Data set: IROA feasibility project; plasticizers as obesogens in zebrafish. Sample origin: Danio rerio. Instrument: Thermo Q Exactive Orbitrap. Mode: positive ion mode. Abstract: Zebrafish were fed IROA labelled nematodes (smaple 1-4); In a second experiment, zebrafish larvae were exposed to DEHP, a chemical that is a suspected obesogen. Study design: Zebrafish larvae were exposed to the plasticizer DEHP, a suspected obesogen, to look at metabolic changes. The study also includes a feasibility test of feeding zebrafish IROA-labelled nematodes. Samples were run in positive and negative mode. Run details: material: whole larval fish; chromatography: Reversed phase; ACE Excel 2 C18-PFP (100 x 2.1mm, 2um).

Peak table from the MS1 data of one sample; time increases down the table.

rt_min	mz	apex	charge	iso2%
17.02	100.063	2.9e5	-	-
17.02	93.045	1.7e5	-	-
17.02	178.084	1.6e5	-	-
17.02	177.077	1.5e5	-	-
17.02	111.092	1.4e5	-	-
17.02	150.102	1.0e5	-	-
17.02	187.098	6.3e4	-	-
17.02	76.039	6.0e4	-	-
17.02	156.076	3.7e4	-	-
17.03	138.102	2.6e5	1	-
17.03	200.092	2.4e5	-	-
17.03	135.066	1.5e5	-	-
17.03	81.025	1.4e5	-	-
17.03	139.074	1.0e5	-	-
17.03	97.063	1.0e5	-	-
17.03	112.087	9.3e4	-	-
17.03	115.075	4.2e4	-	-
17.03	229.120	4.0e4	-	-
17.03	233.126	4.0e4	-	-
17.03	159.067	2.7e5	-	-
17.03	147.067	1.6e5	-	-
17.03	173.082	1.4e5	-	-
17.03	106.040	1.4e5	-	-
17.03	100.052	1.1e5	-	-
17.03	136.050	2.9e5	-	-
17.03	80.050	2.3e5	-	-
17.03	214.109	6.6e4	-	-
17.03	72.068	6.4e4	-	-
17.03	111.051	5.9e4	-	-
17.03	129.066	4.8e4	-	-
17.03	154.061	4.7e4	-	-
17.03	190.117	3.9e4	-	-
17.04	81.064	1.4e5	-	-
17.04	174.152	5.3e4	-	-
17.04	171.066	3.9e4	-	-
17.04	166.085	1.9e5	-	-
17.04	85.053	6.6e4	-	-
17.04	193.103	5.6e4	-	-
17.04	109.039	1.9e5	-	-
17.04	119.060	1.1e5	-	-
17.04	146.071	1.0e5	-	-
17.04	194.116	8.8e4	-	-
17.04	127.082	5.1e4	-	-
17.04	190.084	4.4e4	-	-
17.05	215.116	2.5e5	1	-
17.05	161.094	2.3e5	-	-
17.05	83.041	4.6e4	-	-
17.05	122.047	2.7e5	-	-
17.05	191.092	2.6e5	-	-
17.05	199.085	1.8e5	-	-
17.05	112.050	1.4e5	-	-
17.05	120.067	1.2e5	-	-
17.05	137.094	8.1e4	-	-
17.05	139.069	7.6e4	-	-
17.05	183.064	5.7e4	-	-
17.05	207.119	5.9e4	-	-
17.06	121.075	1.0e5	-	-
17.06	145.051	5.3e4	-	-
17.06	104.037	2.2e5	-	-
17.06	137.058	5.9e4	-	-
17.06	90.055	3.9e4	-	-
17.06	175.086	2.0e5	-	-
17.06	115.050	1.7e5	-	-
17.06	99.083	3.8e4	-	-
17.07	148.074	2.3e5	-	-
17.07	94.040	6.4e4	-	-
17.07	141.066	6.3e4	-	-
17.07	127.063	4.1e4	-	-
17.07	178.108	4.2e4	-	-
17.07	82.042	2.2e5	-	-
17.08	168.089	1.5e5	-	-
17.08	248.113	8.8e4	-	-
17.08	225.098	8.1e4	-	-
17.08	122.084	7.1e4	-	-
17.08	135.038	4.2e4	-	-
17.08	113.060	3.8e4	-	-
17.08	127.050	4.4e4	-	-
17.09	166.061	1.6e5	-	-
17.09	134.060	1.5e5	-	-
17.09	161.029	4.5e4	-	-
17.09	107.091	1.1e5	-	-
17.09	150.097	1.1e5	-	-
17.09	123.115	7.4e4	-	-
17.10	244.138	7.3e4	-	-
17.10	79.042	1.5e5	-	-
17.11	127.069	2.4e5	-	-
17.11	150.066	2.1e5	-	-
17.11	93.040	2.0e5	-	-
17.11	180.089	1.3e5	-	-
17.11	126.074	1.0e5	-	-
17.11	133.022	6.5e4	-	-
17.11	179.154	5.5e4	-	-
17.11	109.065	2.9e5	-	-
17.11	123.043	2.0e5	-	-
17.12	179.157	3.9e4	-	-
17.12	174.153	3.9e4	-	-
17.12	94.076	5.5e4	-	-
17.13	149.128	1.3e5	-	-
17.13	135.119	1.1e5	-	-
17.13	207.087	1.3e5	-	-
